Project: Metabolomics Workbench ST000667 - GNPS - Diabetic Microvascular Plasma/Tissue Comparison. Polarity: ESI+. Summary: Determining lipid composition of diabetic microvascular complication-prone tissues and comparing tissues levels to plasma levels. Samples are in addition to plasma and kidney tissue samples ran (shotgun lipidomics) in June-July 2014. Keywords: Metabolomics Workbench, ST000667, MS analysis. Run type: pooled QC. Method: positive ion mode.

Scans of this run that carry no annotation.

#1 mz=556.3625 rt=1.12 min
104.106	6
133.085	5
161.134	7
257.136	6
327.201	8
347.299	14
371.234	13
371.297	5
373.261	4
387.320	6
457.277	8
467.377	5
467.397	6
485.397	13
496.168	11
496.199	9
496.293	4
497.212	20
503.406	33
521.420	100
538.402	5
539.419	26

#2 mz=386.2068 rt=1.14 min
57.073	4
119.088	10
133.065	5
145.102	5
157.100	6
159.080	23
159.117	6
171.115	5
173.093	4
173.132	27
187.114	6
201.128	20
215.143	34
219.138	40
235.136	4
257.054	3
266.146	3
313.120	100
351.187	10
369.125	4
369.185	39
386.211	35

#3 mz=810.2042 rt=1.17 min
397.200	23
616.177	100
810.205	99

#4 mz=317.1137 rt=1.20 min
81.073	4
95.085	3
97.097	3
98.975	6
120.089	2
136.122	2
139.113	3
140.145	2
196.918	7
214.957	7
236.246	4
246.231	12
256.964	37
256.982	5
264.239	7
274.977	19
282.251	41
299.258	2
299.271	4
300.208	5
300.266	40
317.115	100

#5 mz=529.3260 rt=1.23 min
59.063	12
95.101	1
119.083	1
184.075	2
195.027	2
299.059	6
335.282	2
387.249	4
400.151	1
408.944	2
436.774	2
457.250	2
458.373	1
469.167	8
476.385	2
483.247	3
493.395	2
494.392	17
511.349	2
512.402	9
516.305	3
529.324	100

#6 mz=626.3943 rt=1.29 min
104.108	4
184.072	11
550.330	5
568.339	100
626.393	11

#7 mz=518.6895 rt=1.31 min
86.099	9
104.110	30
119.085	24
135.079	16
184.073	100
250.187	7
307.272	11
415.206	16
421.348	25
427.214	16
438.369	19
438.382	10
455.188	29
459.241	29
469.261	43
483.319	47
500.293	10
500.398	31
501.247	34
501.279	24
501.315	17
516.307	33

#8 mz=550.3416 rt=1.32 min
104.106	6
119.049	1
119.084	11
133.061	1
161.020	2
184.071	2
265.108	3
353.186	1
367.283	3
393.079	1
399.177	3
447.243	4
449.163	1
477.218	8
483.240	2
491.276	34
499.215	1
515.365	2
533.255	28
542.332	3
548.537	2
550.347	100

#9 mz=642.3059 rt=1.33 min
104.109	4
195.037	1
282.042	2
343.194	9
423.150	1
463.190	2
479.187	6
502.284	1
523.201	1
523.221	2
526.260	13
542.314	3
560.279	3
582.286	31
625.244	2
625.261	1
642.303	100

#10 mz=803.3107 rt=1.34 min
104.107	2
184.075	2
417.094	4
433.123	13
451.133	2
483.243	5
484.245	2
502.315	2
507.248	2
520.341	13
521.343	3
542.320	20
543.324	6
544.333	11
545.346	4
566.318	8
570.351	1
597.136	3
639.178	1
741.255	2
743.287	2
803.307	100

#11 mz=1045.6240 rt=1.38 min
467.273	5
520.339	100
526.344	21
542.324	3
543.329	4
544.337	41

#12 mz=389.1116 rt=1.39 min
116.968	31
134.976	5
149.046	4
195.036	100
207.032	10
223.064	16
225.044	7
281.050	11
297.082	8
371.055	17

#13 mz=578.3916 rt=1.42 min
104.108	3
184.073	12
502.328	7
520.339	100
578.391	12

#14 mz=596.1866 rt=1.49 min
117.010	7
359.078	7
415.145	9
467.037	3
478.262	3
493.093	5
523.104	49
534.289	11
549.157	7
579.166	100
596.192	39

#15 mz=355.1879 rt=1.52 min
59.063	13
69.075	7
72.002	14
73.055	7
119.085	14
129.074	19
144.090	46
159.118	100
199.072	36
205.130	6
221.121	13
294.997	22
295.180	36

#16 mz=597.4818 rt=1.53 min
59.063	34
86.099	4
104.107	14
117.013	5
184.077	12
195.037	7
313.270	3
478.252	6
479.256	12
496.335	41
497.334	11
498.356	25
513.189	7
517.372	18
518.317	6
524.093	22
527.305	4
534.274	13
535.290	100
537.308	11
553.290	5
580.168	72

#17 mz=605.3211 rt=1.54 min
59.062	7
104.106	4
184.074	12
185.078	3
217.018	14
411.048	13
425.158	3
528.348	6
529.340	5
546.354	28
547.357	100
603.479	4
605.322	97

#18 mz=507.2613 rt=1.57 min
104.108	14
125.001	3
184.074	25
313.271	10
459.248	36
462.288	5
478.328	20
490.229	5
496.338	100

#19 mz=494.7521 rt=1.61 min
86.096	14
104.113	25
184.073	100
229.001	22
310.254	26
365.187	9
379.117	38
435.169	86
448.358	10
459.349	42
476.402	11

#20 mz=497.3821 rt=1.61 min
86.098	8
104.108	33
105.112	14
125.000	13
166.063	5
184.073	100
185.076	55
258.110	5
259.114	3
313.274	5
314.277	15
420.259	6
479.332	88
495.751	10

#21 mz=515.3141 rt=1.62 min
86.099	1
104.108	12
162.945	2
184.074	2
192.956	1
236.984	1
240.101	2
313.274	5
316.950	1
375.162	1
419.189	2
419.256	1
431.186	5
449.201	2
475.213	2
476.773	2
478.258	3
478.329	17
485.775	8
496.338	2
511.162	1
515.313	100

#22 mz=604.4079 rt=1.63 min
184.073	10
528.347	7
546.351	100

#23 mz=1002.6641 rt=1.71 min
104.108	2
184.074	2
459.250	3
496.339	15
498.336	1
507.350	1
518.320	15
519.318	2
522.353	11
523.354	4
534.293	10
544.336	3
614.439	2
616.173	7
674.239	2
674.322	1
748.281	2
754.990	1
775.991	2
808.458	2
991.666	21
1002.657	100

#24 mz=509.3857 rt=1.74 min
59.063	73
165.033	9
174.133	5
183.043	13
184.073	15
195.041	10
208.178	6
229.003	55
230.006	19
254.974	5
277.223	13
379.110	14
435.165	40
436.170	100
449.193	10
468.173	20
474.356	18
491.333	10
492.238	75
492.265	6
492.309	19
492.377	21

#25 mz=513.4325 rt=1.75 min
89.061	21
90.064	4
133.087	39
134.090	9
177.113	15
178.116	7
184.076	3
221.137	4
239.150	4
283.175	4
327.201	96
328.205	100
457.150	16
478.395	6
496.395	56

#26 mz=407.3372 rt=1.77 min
59.062	14
89.063	29
133.085	17
149.021	36
155.116	11
208.034	17
223.063	31
239.152	100
267.999	15
281.041	5
282.051	48
286.974	15
347.016	39
347.144	17
390.110	12

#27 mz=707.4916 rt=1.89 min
232.985	1
324.914	1
427.009	6
445.026	2
457.153	11
480.346	1
512.370	1
513.215	8
647.346	1
647.408	1
647.432	1
707.488	100

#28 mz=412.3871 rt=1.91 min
59.063	57
81.072	3
121.102	4
149.028	7
150.029	3
217.018	53
218.021	43
293.008	12
313.291	8
374.309	9
377.292	5
412.392	100

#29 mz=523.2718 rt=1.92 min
59.063	21
86.097	5
104.108	22
105.112	4
125.000	5
184.073	100
185.076	21
340.294	5
504.343	6
505.348	37
523.270	51

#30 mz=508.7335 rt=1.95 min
59.064	3
121.100	4
184.071	3
229.002	6
249.185	4
367.284	100
379.164	6
435.170	17
435.233	9
491.238	3
491.291	16
491.369	6

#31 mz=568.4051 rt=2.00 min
104.108	3
184.074	13
492.345	8
510.355	100
568.407	11

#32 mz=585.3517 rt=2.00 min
59.063	17
113.097	6
171.149	11
184.071	6
195.032	4
217.021	3
287.161	3
361.228	5
391.163	1
402.360	3
473.264	10
510.352	10
510.377	2
524.960	4
550.462	7
585.355	100

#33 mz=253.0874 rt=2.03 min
59.063	40
114.954	4
116.968	81
134.978	7
195.037	100
253.087	12

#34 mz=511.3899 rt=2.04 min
86.098	5
104.108	24
105.110	6
125.000	6
184.073	100
185.076	31
328.293	7
434.274	3
493.346	52
509.725	4

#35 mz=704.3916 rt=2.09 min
184.071	15
195.036	8
492.346	5
510.353	100
704.390	19

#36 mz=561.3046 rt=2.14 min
59.063	12
195.035	2
263.243	2
279.018	1
279.033	1
281.179	5
451.175	1
456.971	1
485.034	1
501.074	19
501.144	1
501.223	1
501.319	2
559.542	1
561.305	100

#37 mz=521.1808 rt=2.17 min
59.064	70
184.085	4
195.046	4
223.063	3
259.011	12
281.042	3
281.076	2
314.121	6
401.211	4
434.152	4
459.205	4
465.178	31
503.257	3
503.395	7
504.258	15
504.281	8
521.186	100

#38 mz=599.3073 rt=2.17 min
69.047	16
119.086	22
133.068	5
219.175	12
263.130	6
307.117	3
397.201	8
411.191	6
526.291	3
531.274	86
599.310	100

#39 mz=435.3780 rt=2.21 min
59.063	33
98.986	5
118.025	4
143.083	3
147.111	4
149.134	3
224.055	8
314.993	16
321.026	12
322.035	10
323.029	18
323.043	3
335.180	3
337.192	11
378.089	20
379.097	38
393.166	11
395.196	4
399.314	9
417.324	8
417.336	4
435.374	100

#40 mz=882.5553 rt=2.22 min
195.122	35
377.324	63
394.351	100
531.271	4
532.274	6
533.274	5
550.300	3
882.557	13

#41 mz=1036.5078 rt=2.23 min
119.085	4
397.200	6
411.179	3
531.272	100
547.268	4
548.297	42
1036.505	31

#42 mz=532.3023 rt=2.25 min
119.086	100
120.090	36
133.065	18
134.069	7
235.149	3
236.152	4
263.128	7
264.130	5
307.117	6
308.121	4
397.198	4
398.202	15
411.177	4
412.178	11
473.263	6

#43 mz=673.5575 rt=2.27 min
89.061	18
133.087	33
134.090	7
143.117	4
177.112	19
178.116	5
221.138	8
265.164	4
295.194	6
296.195	6
297.198	4
415.255	4
416.256	6
459.279	71
460.282	100
552.433	6
553.438	16
613.411	5
613.461	7
614.348	4
637.441	4
656.501	18

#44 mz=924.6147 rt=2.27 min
195.123	27
377.326	58
394.350	100
411.042	5
531.275	4
546.353	5
924.612	15

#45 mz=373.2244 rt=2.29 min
98.976	5
158.973	3
187.016	9
246.229	4
264.238	13
295.195	100
313.207	33
315.165	12
332.187	6
338.273	3
338.307	7
355.206	6
355.222	19
356.116	9
356.283	12
356.316	6
357.057	3
373.229	56

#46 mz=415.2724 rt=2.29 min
295.194	100
313.205	48
331.218	4
355.214	25
373.228	8

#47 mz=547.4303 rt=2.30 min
59.063	5
104.108	7
146.982	7
342.309	12
487.279	17
488.282	100

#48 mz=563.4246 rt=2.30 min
104.108	3
162.958	2
195.039	1
247.166	1
251.189	1
281.166	1
283.187	7
339.256	5
343.221	1
401.169	1
443.215	1
452.003	3
488.275	1
503.206	1
503.239	2
503.266	1
504.253	15
528.391	1
546.434	1
563.428	100

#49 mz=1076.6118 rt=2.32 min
487.280	6
546.351	100
819.560	7
820.559	11
1076.618	31

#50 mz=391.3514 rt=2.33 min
59.063	88
116.968	3
149.023	19
167.041	5
196.044	6
197.044	6
331.043	4
354.063	4
391.350	100

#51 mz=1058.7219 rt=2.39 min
487.276	2
524.369	20
525.372	3
546.350	8
1047.728	62
1058.715	100

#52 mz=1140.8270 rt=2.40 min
487.278	5
546.351	100
547.353	3
1140.833	72

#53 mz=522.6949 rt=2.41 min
104.109	39
125.004	13
184.073	100
185.072	10
237.187	10
320.266	6
339.287	9
469.405	10
486.388	11
487.416	4
504.336	36
504.356	7
504.416	41
505.396	5

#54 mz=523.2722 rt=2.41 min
59.063	29
104.111	2
125.003	1
184.070	10
195.039	1
220.123	3
223.153	3
235.150	4
331.152	6
505.439	7
506.348	11
523.270	100

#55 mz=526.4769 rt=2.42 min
86.098	5
104.109	31
105.112	11
106.114	3
125.000	7
184.074	100
185.077	48
186.078	34
343.312	6
449.293	3
506.361	3
508.365	73
524.687	6

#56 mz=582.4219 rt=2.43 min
104.109	4
184.074	15
506.360	10
524.369	100
582.422	11

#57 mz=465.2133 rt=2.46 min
119.088	9
131.086	6
145.104	4
197.073	8
207.034	3
220.123	50
223.149	18
225.068	8
235.148	100
236.154	6
237.163	20
251.144	6
281.106	6
313.133	6
331.146	98
361.204	10
405.209	4
430.090	4

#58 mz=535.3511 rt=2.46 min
104.108	12
119.090	3
184.074	14
195.037	5
341.176	3
341.302	4
363.165	3
419.235	2
431.240	3
447.303	2
465.183	3
475.246	3
475.295	7
487.277	35
490.315	6
506.361	21
508.326	5
524.370	79
526.357	5
535.358	100

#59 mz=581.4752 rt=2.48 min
59.063	11
184.072	2
195.042	1
217.013	1
239.002	4
302.251	1
321.209	1
327.226	2
369.356	1
370.355	4
419.186	1
460.226	3
461.235	5
478.227	3
521.186	3
521.261	11
523.365	2
524.351	1
524.373	3
545.395	1
563.469	1
581.474	100

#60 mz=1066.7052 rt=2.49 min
104.108	2
504.310	2
524.371	15
546.351	61
546.401	2
547.357	7
548.355	8
562.330	3
572.368	3
616.170	6
618.479	6
784.438	6
805.522	3
925.535	6
1005.677	3
1006.567	11
1006.676	50
1030.600	2
1030.638	6
1043.625	4
1057.456	3
1066.708	100

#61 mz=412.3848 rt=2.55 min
59.064	21
149.026	4
217.020	22
218.022	32
228.193	3
376.319	100
377.351	11

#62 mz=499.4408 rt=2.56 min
59.063	67
89.063	13
133.088	27
134.089	10
179.120	14
217.018	68
283.183	10
284.179	31
285.177	59
286.181	35
321.209	100
339.236	11
379.172	56
379.261	31
381.232	34
399.242	12
403.224	13
439.206	12
439.291	9
457.189	9
481.197	13
482.410	29

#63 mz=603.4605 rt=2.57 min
59.062	4
321.208	83
339.215	4
339.225	13
483.192	3
483.215	3
543.233	7
603.464	100
